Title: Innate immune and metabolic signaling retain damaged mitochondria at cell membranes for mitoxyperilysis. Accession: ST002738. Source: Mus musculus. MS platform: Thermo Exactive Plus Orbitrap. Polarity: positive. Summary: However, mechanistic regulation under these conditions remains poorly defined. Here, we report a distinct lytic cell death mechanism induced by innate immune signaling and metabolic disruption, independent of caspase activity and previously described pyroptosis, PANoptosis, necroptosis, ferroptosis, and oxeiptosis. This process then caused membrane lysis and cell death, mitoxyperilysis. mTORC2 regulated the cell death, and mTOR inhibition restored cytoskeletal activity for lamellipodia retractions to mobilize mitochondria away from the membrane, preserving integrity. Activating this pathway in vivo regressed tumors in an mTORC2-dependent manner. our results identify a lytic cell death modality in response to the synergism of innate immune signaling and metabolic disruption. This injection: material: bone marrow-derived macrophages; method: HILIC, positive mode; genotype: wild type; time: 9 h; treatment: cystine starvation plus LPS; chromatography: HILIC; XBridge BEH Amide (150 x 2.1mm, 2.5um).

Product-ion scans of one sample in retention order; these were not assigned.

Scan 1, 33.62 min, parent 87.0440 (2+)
87.0441:999 70.0652:580 59.0494:143 69.0335:74 59.0606:42

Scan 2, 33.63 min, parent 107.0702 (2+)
89.0597:999 91.0541:72 63.0442:52

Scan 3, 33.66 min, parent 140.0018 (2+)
98.9753:999 116.9859:790 134.9964:305 56.9651:119

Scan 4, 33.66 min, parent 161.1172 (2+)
119.0190:999 137.0295:316 87.0441:201 133.0648:171 101.0083:157 143.0360:67 119.0855:61 179.0401:60 105.0699:48 133.1014:44

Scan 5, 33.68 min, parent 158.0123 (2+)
98.9753:999 116.9858:773 116.9719:566 134.9964:378 152.9692:223 134.9586:65 56.9650:63 131.9954:59 57.9350:41

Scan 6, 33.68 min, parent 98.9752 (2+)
56.9651:999 98.9753:529 116.9859:404 71.0492:41

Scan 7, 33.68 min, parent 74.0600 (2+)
74.0600:999 57.0338:284 56.0498:159

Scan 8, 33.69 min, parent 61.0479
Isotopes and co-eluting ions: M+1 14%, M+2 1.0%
61.0480:999 61.0417:170

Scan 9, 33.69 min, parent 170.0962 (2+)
170.0964:999 111.0917:138 92.0494:88 93.0573:72 70.0652:22 59.0606:9 163.9772:9

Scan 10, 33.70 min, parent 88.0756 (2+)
88.0757:999 70.0652:272 72.9981:36 60.0446:29 71.0492:21 56.0497:11

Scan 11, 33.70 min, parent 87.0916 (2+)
87.0917:999 70.0652:628 59.0494:96 59.0606:37 69.0335:31

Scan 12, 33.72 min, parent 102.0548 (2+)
56.0498:999 84.0444:280 102.0549:209 60.0446:145 58.0735:130 60.0810:123 57.0702:121 84.0807:64 74.0600:52

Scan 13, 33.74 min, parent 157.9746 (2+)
98.9753:999 116.9858:776 116.9719:578 134.9964:390 152.9692:229 56.9650:61 134.9586:59 131.9954:59 57.9350:45

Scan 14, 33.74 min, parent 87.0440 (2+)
70.0652:999 87.0440:736 59.0494:126 59.0606:74 69.0336:48

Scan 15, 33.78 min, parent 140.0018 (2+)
98.9753:999 116.9859:817 134.9964:376 56.9651:111 153.0068:43

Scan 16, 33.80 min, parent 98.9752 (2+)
56.9651:999 98.9753:527 116.9858:415

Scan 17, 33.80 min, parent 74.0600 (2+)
74.0600:999 57.0338:250 56.0498:174

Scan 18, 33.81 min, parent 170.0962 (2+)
170.0964:999 111.0917:110 93.0573:89 92.0494:85 70.0651:14 68.0495:10 163.9770:10

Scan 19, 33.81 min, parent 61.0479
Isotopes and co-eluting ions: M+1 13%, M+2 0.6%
61.0480:999 61.0417:168

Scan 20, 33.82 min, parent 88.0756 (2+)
88.0757:999 70.0652:324 72.9981:34 60.0446:29 71.0492:21

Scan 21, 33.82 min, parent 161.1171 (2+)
119.0189:999 137.0295:359 87.0440:204 101.0083:170 133.0648:120 179.0401:76 143.0354:75 133.1013:48 119.0856:44 105.0699:44

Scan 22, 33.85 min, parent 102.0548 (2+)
56.0498:999 84.0444:307 102.0549:213 60.0446:193 57.0702:147 58.0735:129 60.0810:122 74.0600:73 84.0808:52

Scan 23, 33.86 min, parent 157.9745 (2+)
98.9753:999 116.9859:763 116.9719:612 134.9964:387 152.9692:239 134.9586:63 56.9651:62 131.9954:59 153.0070:48 57.9351:43

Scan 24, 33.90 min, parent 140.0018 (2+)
98.9753:999 116.9859:803 134.9965:398 56.9651:133 153.0068:42

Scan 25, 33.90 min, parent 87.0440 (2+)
70.0652:999 87.0441:696 59.0494:106 59.0607:58 69.0335:43

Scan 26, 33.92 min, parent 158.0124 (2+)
98.9753:999 116.9859:795 116.9719:629 134.9964:414 152.9692:262 134.9587:68 56.9651:63 131.9954:55 57.9351:45 93.9559:43 153.0070:41

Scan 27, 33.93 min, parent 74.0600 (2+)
74.0600:999 57.0338:267 56.0498:152

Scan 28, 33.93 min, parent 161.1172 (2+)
119.0189:999 137.0295:341 87.0440:202 101.0083:142 133.0648:134 133.1011:66 179.0402:62 105.0699:62 143.0353:54 119.0855:44

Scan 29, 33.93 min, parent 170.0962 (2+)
170.0964:999 111.0917:125 92.0494:93 93.0573:87 70.0652:19 68.0495:9 59.0606:8 145.9662:7

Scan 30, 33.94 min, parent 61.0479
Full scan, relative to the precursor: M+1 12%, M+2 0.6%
61.0480:999 61.0417:177

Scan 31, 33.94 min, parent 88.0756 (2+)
88.0757:999 70.0652:328 72.9981:31 60.0446:27 71.0492:20 56.0497:14 71.0685:13

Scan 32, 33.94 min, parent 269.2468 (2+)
139.0026:999 157.0132:377 57.0702:344 69.0700:289 83.0855:276 97.1012:202 81.0699:196 111.0077:195 135.1168:171 95.0855:170 121.1012:145 107.0855:125 149.1325:111 109.1012:110

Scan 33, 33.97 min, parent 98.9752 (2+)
56.9651:999 98.9753:521 116.9859:402

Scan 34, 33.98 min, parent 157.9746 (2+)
98.9753:999 116.9858:773 116.9719:647 134.9964:380 152.9692:255 134.9586:77 56.9650:66 131.9953:55 57.9350:48 93.9559:47

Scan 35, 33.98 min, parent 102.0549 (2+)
56.0498:999 84.0444:280 102.0549:229 60.0446:215 60.0810:166 58.0735:162 57.0702:158 74.0600:96 84.0807:65 58.0654:58 85.0283:42

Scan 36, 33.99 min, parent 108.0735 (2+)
90.0630:999 80.0494:365 92.0574:141 62.9997:120 105.2855:88 62.3738:84 67.5265:82 65.8094:71 50.9293:64

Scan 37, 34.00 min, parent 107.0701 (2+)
89.0597:999 91.0543:101 63.0442:58 79.0541:50 107.0702:42

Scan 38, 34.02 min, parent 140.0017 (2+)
98.9753:999 116.9859:739 134.9965:435 56.9651:135 153.0067:60

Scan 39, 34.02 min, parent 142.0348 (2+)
119.0189:999 142.0349:739 137.0295:300 160.0454:273 101.0083:158 124.0243:86 118.0349:83 136.0454:67

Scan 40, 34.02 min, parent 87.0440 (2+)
70.0652:999 87.0441:658 59.0494:122 59.0607:61 69.0336:45

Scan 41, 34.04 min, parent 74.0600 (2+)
74.0600:999 57.0338:279 56.0498:126

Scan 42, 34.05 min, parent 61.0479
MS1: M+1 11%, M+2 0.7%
61.0479:999 61.0417:168

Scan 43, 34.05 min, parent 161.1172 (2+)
119.0189:999 137.0295:318 87.0440:184 101.0083:175 133.0648:165 179.0401:82 119.0854:60 143.0358:47 105.0699:45

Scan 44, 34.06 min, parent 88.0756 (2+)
88.0756:999 70.0652:298 72.9980:40 60.0446:25 71.0492:18 56.0497:12

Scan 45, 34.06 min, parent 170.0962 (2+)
170.0964:999 111.0916:112 92.0494:86 93.0573:79 70.0651:15 110.0681:8 163.9770:8

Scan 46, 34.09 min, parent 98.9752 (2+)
56.9651:999 98.9753:546 116.9859:406 71.0492:43

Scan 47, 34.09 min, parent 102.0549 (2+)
56.0498:999 84.0444:318 102.0549:241 60.0446:171 57.0702:150 60.0810:142 58.0735:134 74.0600:89 58.0654:54 84.0807:53 74.0964:41

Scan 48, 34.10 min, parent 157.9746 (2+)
98.9753:999 116.9858:823 116.9719:637 134.9964:417 152.9692:247 134.9586:67 131.9954:67 56.9651:59 57.9350:49

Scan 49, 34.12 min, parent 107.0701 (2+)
89.0597:999 63.0442:138 91.0542:124

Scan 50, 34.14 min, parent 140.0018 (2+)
98.9753:999 116.9859:802 134.9965:394 56.9651:149 153.0069:57

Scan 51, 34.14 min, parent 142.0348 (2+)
119.0189:999 142.0349:755 160.0455:267 137.0295:266 101.0083:209 118.0348:91 124.0243:80 136.0455:55

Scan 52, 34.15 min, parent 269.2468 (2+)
139.0026:999 157.0132:331 57.0702:300 83.0855:289 69.0700:282 97.1012:202 81.0699:182 111.0077:176 135.1168:168 95.0855:166 121.1012:161 109.1012:122 93.0699:121 107.0854:117

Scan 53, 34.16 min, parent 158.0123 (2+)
98.9753:999 116.9858:942 116.9719:694 134.9964:475 152.9692:254 56.9651:68 134.9586:65 131.9953:55 153.0070:51 57.9350:50 93.9559:44

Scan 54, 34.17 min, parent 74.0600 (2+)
74.0600:999 57.0338:269 56.0498:115

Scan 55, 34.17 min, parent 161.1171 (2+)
119.0190:999 137.0296:320 87.0441:253 133.0648:165 101.0084:115 119.0855:84 179.0400:72 143.0354:61 105.0698:56 133.1013:49 119.9676:47

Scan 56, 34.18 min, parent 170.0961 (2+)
170.0964:999 111.0917:112 92.0494:96 93.0573:86 70.0652:10 68.0495:9 153.0699:7

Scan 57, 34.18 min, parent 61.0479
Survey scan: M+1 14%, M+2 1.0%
61.0480:999 61.0417:180

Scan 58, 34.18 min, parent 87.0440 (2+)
70.0652:999 87.0440:827 59.0494:142 59.0606:75 69.0335:55

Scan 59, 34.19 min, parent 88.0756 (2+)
88.0757:999 70.0652:308 72.9981:36 60.0446:25 71.0491:18 71.0686:16

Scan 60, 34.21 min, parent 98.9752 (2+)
56.9651:999 98.9753:527 116.9859:420

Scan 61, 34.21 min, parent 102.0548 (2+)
56.0498:999 84.0444:317 102.0549:212 58.0735:154 57.0701:134 60.0446:133 60.0810:110 74.0600:86 84.0808:66

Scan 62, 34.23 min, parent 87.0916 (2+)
87.0917:999 70.0652:570 59.0494:69 59.0606:42 69.0335:25

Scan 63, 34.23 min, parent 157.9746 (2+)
98.9753:999 116.9858:797 116.9719:674 134.9964:384 152.9692:260 134.9586:73 56.9650:58 131.9954:55 153.0069:46 93.9559:44 57.9351:41

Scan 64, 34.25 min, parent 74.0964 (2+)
74.0964:999 57.0338:60 56.0498:32

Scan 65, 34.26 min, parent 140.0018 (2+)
98.9753:999 116.9859:880 134.9965:516 56.9651:135 153.0073:48

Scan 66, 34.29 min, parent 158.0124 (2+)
98.9753:999 116.9859:853 116.9719:670 134.9964:406 152.9692:263 56.9651:68 134.9586:67 131.9954:55 57.9351:53 93.9559:44

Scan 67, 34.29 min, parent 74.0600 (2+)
74.0600:999 57.0338:260 56.0498:151

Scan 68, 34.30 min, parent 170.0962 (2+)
170.0964:999 111.0917:112 92.0494:87 93.0573:71 70.0652:20 68.0495:9 112.0756:8

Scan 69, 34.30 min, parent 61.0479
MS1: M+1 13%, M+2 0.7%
61.0480:999 61.0417:171

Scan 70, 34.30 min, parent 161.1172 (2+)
119.0190:999 137.0296:331 87.0441:293 133.0648:223 101.0084:153 105.0699:77 119.0855:71 133.1013:69 179.0402:69 143.0358:53 57.0701:44

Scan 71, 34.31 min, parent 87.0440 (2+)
70.0652:999 87.0441:812 59.0494:119 69.0336:58 59.0606:55

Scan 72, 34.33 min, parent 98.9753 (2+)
56.9651:999 98.9753:518 116.9859:407

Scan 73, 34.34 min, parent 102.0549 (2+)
56.0498:999 84.0444:267 102.0550:206 60.0447:136 58.0735:125 57.0702:116 60.0810:105 74.0600:55 84.0808:44

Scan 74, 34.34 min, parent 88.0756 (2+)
88.0757:999 70.0652:295 72.9981:35 60.0447:34 71.0492:19 56.0498:18

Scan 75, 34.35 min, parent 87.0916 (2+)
87.0917:999 70.0652:597 59.0494:72 59.0607:39 69.0336:27

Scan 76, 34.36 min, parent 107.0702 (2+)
89.0597:999 91.0542:119 79.0543:65 63.0443:51

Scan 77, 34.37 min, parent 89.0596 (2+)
89.0597:999 72.0444:141 58.0290:129 91.6220:101 71.0686:47 72.0808:33 79.1477:23 54.3620:21 76.3984:21 77.0829:20 59.2225:18

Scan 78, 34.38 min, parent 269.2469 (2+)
139.0026:999 157.0132:339 57.0701:278 69.0700:259 83.0855:242 135.1168:169 97.1012:167 111.0077:167 81.0699:158 121.1012:147 95.0855:147 109.1012:111 71.0856:108 107.0855:103

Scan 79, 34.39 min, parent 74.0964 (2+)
74.0964:999 57.0338:65 56.0498:36

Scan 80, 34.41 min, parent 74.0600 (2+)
74.0600:999 57.0337:280 56.0497:150

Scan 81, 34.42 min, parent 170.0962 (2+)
170.0963:999 111.0916:105 93.0572:81 92.0494:81 70.0652:14 68.0495:8 59.0605:8 163.9769:7 153.0698:7

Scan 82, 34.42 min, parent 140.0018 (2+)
116.9858:999 98.9753:959 134.9964:553 56.9651:123 153.0069:79

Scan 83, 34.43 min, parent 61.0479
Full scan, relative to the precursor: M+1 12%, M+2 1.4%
61.0479:999 61.0416:166

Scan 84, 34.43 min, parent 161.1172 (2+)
119.0189:999 137.0295:317 87.0440:225 101.0083:171 133.0647:142 179.0401:72 143.0352:55 105.0699:48 133.1011:44 57.0701:41

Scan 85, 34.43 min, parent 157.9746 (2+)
98.9753:999 116.9858:808 116.9718:688 134.9964:427 152.9691:267 56.9650:71 134.9585:63 131.9953:54 57.9350:50 153.0069:48 93.9559:44

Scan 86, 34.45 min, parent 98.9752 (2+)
56.9651:999 98.9753:577 116.9859:425 71.0492:46

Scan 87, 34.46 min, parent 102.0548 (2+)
56.0498:999 84.0444:280 60.0446:223 102.0549:214 58.0735:168 60.0810:150 57.0702:149 74.0600:86 84.0808:59 58.0654:51

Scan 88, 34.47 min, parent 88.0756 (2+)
88.0757:999 70.0652:343 72.9980:35 60.0446:26 71.0492:23

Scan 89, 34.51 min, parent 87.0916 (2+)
87.0917:999 70.0652:646 59.0494:84 59.0606:35

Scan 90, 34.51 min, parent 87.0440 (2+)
70.0652:999 87.0440:642 59.0494:90 59.0606:60 69.0335:44

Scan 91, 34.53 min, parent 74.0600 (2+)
74.0600:999 57.0338:307 56.0498:151
